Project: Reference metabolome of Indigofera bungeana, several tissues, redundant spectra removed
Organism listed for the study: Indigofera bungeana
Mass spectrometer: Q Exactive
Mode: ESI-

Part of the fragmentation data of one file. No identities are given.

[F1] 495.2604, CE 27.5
m/e;INTENSITY
59.013;100
71.013;26
73.028;14
83.013;5
85.028;8
89.023;9
101.023;16
113.023;16
151.076;8
152.084;11
161.045;4
435.239;8
453.247;7
495.256;6

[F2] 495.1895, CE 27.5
m/e;INTENSITY
121.029;6
125.023;5
165.019;10
166.026;14
167.035;10
180.042;6
181.050;23
195.066;8
269.082;8
285.077;20
300.100;20
315.124;25
333.134;100
334.138;9

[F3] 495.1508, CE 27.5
m/e;INTENSITY
71.013;9
75.008;30
107.013;9
123.008;14
125.023;39
136.052;13
139.003;10
151.003;14
169.013;51
178.998;12
180.079;11
313.056;10
332.017;17
495.148;100

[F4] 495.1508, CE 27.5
m/e;INTENSITY
71.013;9
75.008;30
107.013;9
123.008;14
125.023;39
136.052;13
139.003;10
151.003;14
169.013;51
178.998;12
180.079;11
313.056;10
332.017;17
495.148;100

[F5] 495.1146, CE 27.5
m/e;INTENSITY
59.013;5
71.013;4
81.033;4
107.013;5
125.023;43
137.060;35
151.003;4
169.013;40
181.050;73
205.050;7
211.024;6
271.045;5
313.057;19
495.115;100

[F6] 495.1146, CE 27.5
m/e;INTENSITY
107.013;8
119.049;37
121.028;21
123.008;18
123.044;8
125.023;63
151.003;18
151.039;9
163.039;11
169.014;100
313.057;63
435.093;32
477.106;24
495.115;65

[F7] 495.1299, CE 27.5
m/e;INTENSITY
109.028;19
123.044;12
125.023;27
137.023;25
149.023;10
165.019;37
175.003;8
190.026;19
203.071;10
205.050;27
245.082;13
289.072;100
290.075;8
329.103;8

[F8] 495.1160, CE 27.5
m/e;INTENSITY
107.013;20
109.028;16
125.023;42
137.023;23
137.060;18
151.003;43
169.013;49
178.998;21
181.050;45
313.056;22
317.030;52
318.033;46
319.035;100
495.114;68

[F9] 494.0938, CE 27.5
m/e;INTENSITY
59.012;4
61.987;100
75.007;2
227.035;5
255.030;8
284.033;11
285.040;10
431.098;18

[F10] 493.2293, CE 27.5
m/e;INTENSITY
57.033;7
59.013;34
71.013;30
72.992;5
73.028;6
75.007;33
85.028;36
87.008;9
89.023;6
99.008;11
101.023;7
113.023;33
211.134;6
493.229;100

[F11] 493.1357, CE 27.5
m/e;INTENSITY
59.013;10
65.002;8
83.013;5
107.013;15
124.016;5
125.023;9
137.023;8
151.003;36
165.018;77
301.036;11
316.059;10
331.082;100
332.086;9
493.135;65

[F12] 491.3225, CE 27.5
m/e;INTENSITY
59.013;100
255.233;3

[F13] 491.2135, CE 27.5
m/e;INTENSITY
59.013;100
71.013;37
89.023;43
101.023;20
113.023;20
119.034;19
151.003;17
207.138;97
251.129;26
311.150;17
315.051;27
329.066;19
387.202;17
491.212;16

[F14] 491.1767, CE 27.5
m/e;INTENSITY
59.013;34
71.013;18
72.992;83
89.023;15
101.023;11
107.013;8
151.003;28
165.054;7
178.998;14
189.092;21
301.035;100
302.039;9
399.166;8
491.175;8

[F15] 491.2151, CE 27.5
m/e;INTENSITY
59.012;24
71.012;27
75.007;24
85.028;32
99.008;9
113.023;29
255.029;15
256.033;13
257.035;16
284.032;14
285.038;33
286.041;38
287.046;30
491.213;100

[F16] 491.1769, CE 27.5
m/e;INTENSITY
59.013;23
71.013;12
72.992;61
89.023;10
101.023;8
107.013;9
109.028;7
121.029;8
151.003;30
178.998;14
189.092;16
301.035;100
302.039;9
399.166;7

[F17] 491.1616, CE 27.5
m/e;INTENSITY
59.013;6
71.012;20
73.028;14
75.008;5
82.993;5
87.008;9
89.023;67
103.039;6
131.034;10
149.045;100
262.092;5

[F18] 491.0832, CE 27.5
m/e;INTENSITY
59.012;3
105.034;3
125.023;6
133.029;7
169.013;7
177.018;100
178.022;5
287.018;2
313.057;6
315.014;5
329.139;3
339.072;19
491.081;13

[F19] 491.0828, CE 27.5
m/e;INTENSITY
59.013;26
71.013;7
72.992;14
85.028;6
107.013;9
109.028;8
121.029;8
151.003;29
163.003;6
178.998;13
195.065;6
255.030;8
301.035;100
302.038;7

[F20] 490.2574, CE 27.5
m/e;INTENSITY
59.012;2
78.958;100
96.968;9
113.096;3
152.995;18
171.006;19
293.213;20
490.258;64

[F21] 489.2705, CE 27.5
m/e;INTENSITY
59.013;76
71.013;71
73.028;18
78.958;7
85.028;14
89.023;100
99.008;29
101.023;47
113.023;16
119.034;14
131.034;18
149.045;49
191.056;13
489.271;11

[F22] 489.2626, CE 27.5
m/e;INTENSITY
51.970;24
59.012;39
70.877;77
78.958;72
152.995;38
171.005;53
206.184;30
325.183;100

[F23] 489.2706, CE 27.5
m/e;INTENSITY
59.013;74
71.013;65
73.028;18
85.028;10
89.023;100
99.008;27
101.023;47
113.023;15
119.034;15
131.034;21
149.045;52
161.045;7
191.056;14
489.271;14

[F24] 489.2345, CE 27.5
m/e;INTENSITY
59.013;100
71.013;5
85.028;4
101.023;2
113.023;3
255.030;3
284.032;4
285.041;5
285.113;6
345.299;2

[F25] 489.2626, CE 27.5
m/e;INTENSITY
78.958;54
85.064;2
96.968;7
150.979;2
152.995;100
171.006;5
489.262;5

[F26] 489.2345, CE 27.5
m/e;INTENSITY
59.013;100
71.013;45
73.028;24
85.028;22
89.023;11
99.007;11
101.023;29
113.023;23
161.045;12
229.144;18
315.181;19
429.210;9
447.223;49
489.232;40

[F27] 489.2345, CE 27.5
m/e;INTENSITY
59.013;100
71.013;5
85.028;2
101.023;3
125.023;2
153.091;5
225.149;14
254.022;4
284.033;3
285.041;4
327.124;3
369.192;3
387.202;3
429.214;5

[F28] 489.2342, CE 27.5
m/e;INTENSITY
59.013;100
71.012;2
73.028;3
101.023;3
169.013;2

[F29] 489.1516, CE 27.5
m/e;INTENSITY
59.013;16
71.013;19
83.013;5
87.008;30
111.008;6
115.003;60
139.003;17
157.013;25
175.024;100
269.130;14
313.120;11
371.125;7
409.140;6
427.150;7

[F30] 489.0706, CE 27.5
m/e;INTENSITY
59.012;3
85.028;2
99.925;8
116.927;100
117.928;5

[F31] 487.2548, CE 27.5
m/e;INTENSITY
59.013;73
71.013;60
73.028;19
85.028;9
89.023;100
99.008;25
101.023;42
113.023;12
119.034;9
125.023;5
131.034;18
149.045;51
191.055;12
487.255;4

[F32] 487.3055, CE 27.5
m/e;INTENSITY
56.944;1
59.012;9
71.012;5
89.023;3
101.024;1
113.023;2
134.037;1
147.045;1
169.013;1
431.063;1
444.774;1
451.328;3
487.306;100

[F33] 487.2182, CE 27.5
m/e;INTENSITY
59.013;100
71.013;9
73.028;4
85.028;8
101.023;5
113.023;7
151.076;4
152.083;9
153.091;18
205.123;8
223.133;4
367.176;24
385.187;4
427.197;7

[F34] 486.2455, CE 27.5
m/e;INTENSITY
59.012;9
61.987;3
71.013;5
85.028;2
97.003;2
101.023;3
108.044;3
115.087;2
116.071;56
141.066;25
142.050;5
211.144;5
354.203;100
355.206;9

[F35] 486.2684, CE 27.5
m/e;INTENSITY
88.039;56
147.080;2
163.112;4
309.222;3
337.217;100
338.221;11
486.268;11

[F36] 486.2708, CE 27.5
m/e;INTENSITY
59.013;18
71.013;9
75.007;2
85.028;6
89.023;4
101.023;4
113.023;4
130.086;100
131.090;2
486.271;88

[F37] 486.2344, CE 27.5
m/e;INTENSITY
59.013;100
71.013;20
85.028;40
86.032;8
89.023;12
96.959;8
98.024;64
101.023;9
113.023;10
152.083;8
153.091;17
191.019;9
205.122;8
367.176;20

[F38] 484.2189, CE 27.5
m/e;INTENSITY
59.013;15
71.012;8
85.028;18
89.023;7
96.959;19
98.024;100
99.019;6
101.023;4
113.023;3
125.024;3
179.056;3
191.019;7
209.030;5
244.133;3

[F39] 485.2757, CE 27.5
m/e;INTENSITY
59.013;100

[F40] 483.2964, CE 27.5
m/e;INTENSITY
59.013;100
71.013;78
72.992;7
85.028;14
89.023;93
101.023;41
113.023;28
119.034;35
125.023;7
143.034;5
152.995;6
167.034;7
169.013;7
179.055;7

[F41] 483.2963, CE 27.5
m/e;INTENSITY
59.013;58
71.013;90
73.028;23
83.013;12
85.028;39
89.023;41
101.023;70
113.023;42
119.034;24
121.028;100
161.045;26
313.073;16
401.087;50
483.296;26

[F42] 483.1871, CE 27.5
m/e;INTENSITY
59.013;100
71.013;46
73.028;48
83.013;16
89.023;12
101.023;41
113.023;14
133.065;14
139.075;11
161.045;9
313.130;9
331.140;11
372.142;26
483.187;41

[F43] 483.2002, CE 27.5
m/e;INTENSITY
59.012;10
70.984;13
71.013;10
78.958;93
96.959;6
96.968;5
101.023;10
108.053;5
113.024;11
125.023;17
152.995;100
169.013;11
331.066;11
447.224;37

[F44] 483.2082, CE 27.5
m/e;INTENSITY
57.033;5
59.013;8
71.013;22
75.007;23
85.028;30
87.008;7
99.008;9
101.023;7
113.023;25
125.023;19
168.005;7
169.013;11
331.066;9
483.208;100

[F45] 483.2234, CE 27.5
m/e;INTENSITY
59.012;35
71.013;8
75.007;62
121.101;20
125.023;18
135.029;71
169.013;17
171.102;57
275.202;100
276.204;7
289.145;26
293.213;87
294.216;11
331.068;7

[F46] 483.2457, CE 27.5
m/e;INTENSITY
59.012;40
71.013;40
73.028;10
78.958;84
85.028;21
89.023;13
101.023;27
113.023;19
125.023;24
152.995;100
169.013;13
291.182;19
363.144;15
423.223;66

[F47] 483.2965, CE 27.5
m/e;INTENSITY
57.033;16
59.013;57
71.013;100
73.028;24
83.013;13
85.028;41
89.023;45
99.008;12
101.023;80
113.023;46
119.034;23
161.045;38
371.208;20
483.297;9

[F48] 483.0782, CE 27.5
m/e;INTENSITY
107.013;5
123.008;8
124.016;19
125.023;68
149.995;29
151.003;5
168.006;63
169.013;24
194.993;3
313.057;12
331.067;76
332.070;5
439.088;16
483.078;100

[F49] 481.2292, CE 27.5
m/e;INTENSITY
57.033;5
59.013;10
71.013;20
72.992;4
73.028;3
75.007;25
83.013;3
85.028;31
87.007;7
95.013;4
99.008;9
101.023;6
113.023;27
481.229;100

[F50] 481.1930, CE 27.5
m/e;INTENSITY
57.033;6
59.013;12
71.013;33
72.992;6
75.007;33
83.013;6
85.028;35
87.008;9
95.013;7
99.008;11
101.023;8
113.023;32
125.023;7
481.192;100

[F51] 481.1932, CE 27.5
m/e;INTENSITY
59.013;12
71.013;28
75.007;25
85.028;34
87.007;7
95.013;8
99.008;11
101.023;7
113.023;31
123.008;8
125.024;10
165.019;7
169.013;9
481.193;100

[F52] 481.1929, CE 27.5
m/e;INTENSITY
59.013;27
71.013;37
72.992;27
75.008;30
85.028;46
89.023;13
101.023;10
103.002;11
113.023;52
193.035;100
235.046;41
337.078;45
355.089;16
481.194;20

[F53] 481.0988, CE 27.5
m/e;INTENSITY
71.013;7
81.033;7
83.013;8
107.013;7
123.008;8
123.044;42
125.023;76
151.002;9
167.034;85
169.013;79
211.025;5
313.056;64
439.089;27
481.099;100

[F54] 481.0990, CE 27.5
m/e;INTENSITY
81.033;6
85.028;7
107.013;5
123.008;5
123.044;41
125.023;46
151.003;5
167.034;91
169.013;41
191.034;8
211.024;8
223.045;7
313.057;23
481.099;100

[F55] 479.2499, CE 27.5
m/e;INTENSITY
59.013;100
87.044;4

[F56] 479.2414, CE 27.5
m/e;INTENSITY
59.012;6
78.958;17
110.984;8
152.995;8
167.010;6
171.102;7
181.123;4
185.022;9
197.118;8
211.133;14
293.211;15
311.223;100
312.226;8
479.241;30

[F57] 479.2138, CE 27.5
m/e;INTENSITY
57.033;7
59.013;31
71.013;34
72.992;6
75.008;32
85.028;40
87.008;10
89.023;11
99.008;10
101.023;10
113.023;33
317.103;5
317.140;10
479.213;100

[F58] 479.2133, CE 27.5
m/e;INTENSITY
57.033;6
59.013;15
71.013;27
72.992;5
75.007;29
85.028;37
87.007;9
95.013;4
99.007;10
101.023;8
113.023;32
125.023;7
175.024;5
479.213;100

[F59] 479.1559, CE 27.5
m/e;INTENSITY
59.013;3
71.012;3
107.013;5
111.008;3
123.008;19
125.023;17
139.003;6
140.011;5
141.018;3
151.003;14
165.091;7
168.006;4
169.013;18
479.156;100

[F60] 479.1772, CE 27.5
m/e;INTENSITY
59.013;100
71.013;67
72.992;17
75.007;36
89.023;49
101.023;32
113.023;19
119.034;19
151.003;12
175.112;12
179.055;14
299.114;24
387.167;14
479.181;26

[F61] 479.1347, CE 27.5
m/e;INTENSITY
78.958;8
91.018;23
133.028;11
134.036;35
135.008;17
135.044;45
148.016;13
152.995;10
153.018;28
180.006;26
227.035;14
269.046;100
270.053;54
271.060;22

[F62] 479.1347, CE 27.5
m/e;INTENSITY
91.018;27
108.021;8
133.029;10
134.036;34
135.008;23
135.044;70
148.016;17
153.018;39
180.006;21
227.034;14
241.050;8
269.045;100
270.053;50
271.061;32

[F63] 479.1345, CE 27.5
m/e;INTENSITY
59.013;17
97.028;26
125.023;23
134.036;26
137.024;44
160.016;40
165.019;54
175.039;59
219.066;16
220.074;15
285.077;23
303.087;100
317.139;14
382.128;14

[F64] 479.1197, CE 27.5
m/e;INTENSITY
57.033;15
83.013;4
125.023;100
126.027;2
191.034;2
479.120;6

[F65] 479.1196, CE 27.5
m/e;INTENSITY
59.012;9
107.013;9
123.008;17
125.023;50
151.003;9
165.055;18
169.013;59
271.025;15
287.020;9
313.057;14
316.022;32
317.029;7
461.110;9
479.124;100

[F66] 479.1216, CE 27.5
m/e;INTENSITY
57.033;10
59.013;5
83.013;10
121.028;4
125.023;100
137.024;6
149.024;5
165.019;5
176.011;7
191.035;6
301.035;5
303.041;7
317.067;23
479.127;7

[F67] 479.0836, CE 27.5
m/e;INTENSITY
59.013;3
63.023;3
65.002;5
83.013;4
107.013;10
109.028;9
137.023;25
151.003;35
169.013;5
178.998;28
316.023;2
317.030;100
318.034;7
479.082;4

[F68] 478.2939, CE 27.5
m/e;INTENSITY
78.958;100
96.968;7
152.995;17
171.006;16
301.036;2
302.039;4
478.294;54

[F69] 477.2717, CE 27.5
m/e;INTENSITY
59.013;73
71.013;21
85.028;10
89.023;13
101.023;16
107.013;9
113.023;11
121.028;9
151.003;28
161.045;11
178.998;16
301.035;100
302.038;10
417.250;16

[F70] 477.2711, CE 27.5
m/e;INTENSITY
59.013;91
71.013;28
85.028;15
89.023;16
101.023;24
113.023;13
125.023;12
151.003;35
161.045;16
169.013;13
178.998;15
301.035;100
302.039;10
417.250;29

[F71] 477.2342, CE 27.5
m/e;INTENSITY
59.013;100
71.013;33
73.028;15
85.028;12
87.008;9
89.023;26
101.023;31
113.023;13
119.034;13
131.034;11
143.034;14
163.060;20
205.071;20
435.223;22

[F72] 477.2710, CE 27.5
m/e;INTENSITY
59.013;85
71.013;7
107.013;7
109.028;6
121.028;8
151.003;27
178.998;13
255.030;6
273.076;5
285.077;4
301.035;100
302.039;10
315.088;4
315.124;14

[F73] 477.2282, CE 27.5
m/e;INTENSITY
59.013;28
78.958;28
110.984;19
111.080;17
151.003;28
167.011;21
178.998;10
185.021;10
197.118;89
211.134;14
291.196;19
301.035;100
309.207;54
477.225;55

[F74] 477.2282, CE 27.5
m/e;INTENSITY
59.013;28
78.958;28
110.984;19
111.080;17
151.003;28
167.011;21
178.998;10
185.021;10
197.118;89
211.134;14
291.196;19
301.035;100
309.207;54
477.225;55

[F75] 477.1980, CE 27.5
m/e;INTENSITY
59.013;13
71.013;13
75.007;8
85.028;15
113.023;15
121.028;10
151.003;29
151.039;9
178.998;13
183.138;44
273.077;8
301.035;100
302.039;9
477.198;46

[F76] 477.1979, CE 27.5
m/e;INTENSITY
59.013;12
71.013;13
89.023;7
91.002;7
107.013;13
113.023;6
119.049;100
123.008;16
125.023;70
151.003;13
163.039;40
169.013;91
301.035;15
313.056;60

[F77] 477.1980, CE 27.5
m/e;INTENSITY
59.013;29
71.013;21
75.007;16
85.028;24
107.013;10
113.023;22
151.003;31
165.128;13
178.998;13
183.138;87
249.062;14
267.072;13
301.035;100
477.198;96

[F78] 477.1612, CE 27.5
m/e;INTENSITY
59.013;90
71.013;81
73.028;15
89.023;100
99.007;15
101.023;21
125.023;61
149.044;14
153.018;48
166.063;18
168.042;26
181.086;23
233.066;49
293.088;30

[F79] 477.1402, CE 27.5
m/e;INTENSITY
59.013;8
71.013;8
107.013;15
123.008;15
125.023;58
139.003;6
148.052;27
151.003;20
163.076;8
169.013;65
273.077;6
301.035;38
313.057;20
477.140;100

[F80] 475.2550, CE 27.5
m/e;INTENSITY
59.013;100
71.012;3
101.023;2

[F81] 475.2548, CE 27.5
m/e;INTENSITY
59.013;100
71.013;7
73.028;3
85.028;3
89.023;3
101.023;5
113.023;4
161.045;2
313.074;3
355.214;2
373.224;8
415.234;9

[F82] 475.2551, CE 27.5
m/e;INTENSITY
59.013;100
71.013;4
101.023;2
373.224;4
415.232;4

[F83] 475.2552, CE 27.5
m/e;INTENSITY
59.013;100

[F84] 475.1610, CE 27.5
m/e;INTENSITY
59.012;7
91.054;3
108.021;2
109.028;14
121.028;35
122.037;10
123.044;4
134.036;4
135.044;23
147.044;4
149.060;8
271.097;100
272.101;7

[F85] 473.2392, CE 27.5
m/e;INTENSITY
59.013;100
125.024;4
169.013;8
269.081;2

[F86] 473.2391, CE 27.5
m/e;INTENSITY
59.012;100
71.013;45
73.028;9
85.028;19
87.007;5
89.023;26
99.008;6
101.023;29
113.023;18
119.034;10
161.045;22
179.055;12
251.165;9
413.217;20

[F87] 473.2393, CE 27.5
m/e;INTENSITY
59.013;100
71.013;9
75.007;6
85.028;8
87.008;3
89.023;2
99.008;3
101.023;2
113.023;10
195.139;2
223.134;12
249.061;2
267.074;3

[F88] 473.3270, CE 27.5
m/e;INTENSITY
69.033;7
107.049;6
109.065;91
110.068;2
317.285;2
355.301;4
357.316;43
358.320;6
385.348;15
386.349;3
411.326;15
429.337;63
430.339;11
473.327;100

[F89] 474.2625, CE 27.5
m/e;INTENSITY
78.958;100
96.968;8
152.995;15
171.006;17
474.262;52

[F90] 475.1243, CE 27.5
m/e;INTENSITY
59.013;13
65.002;7
107.013;12
119.049;34
135.044;16
151.003;38
255.030;24
271.061;100
272.064;8
283.025;9
298.048;68
299.052;8
313.072;45
475.126;22

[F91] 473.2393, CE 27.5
m/e;INTENSITY
59.013;100
61.987;3
71.013;3
125.023;2
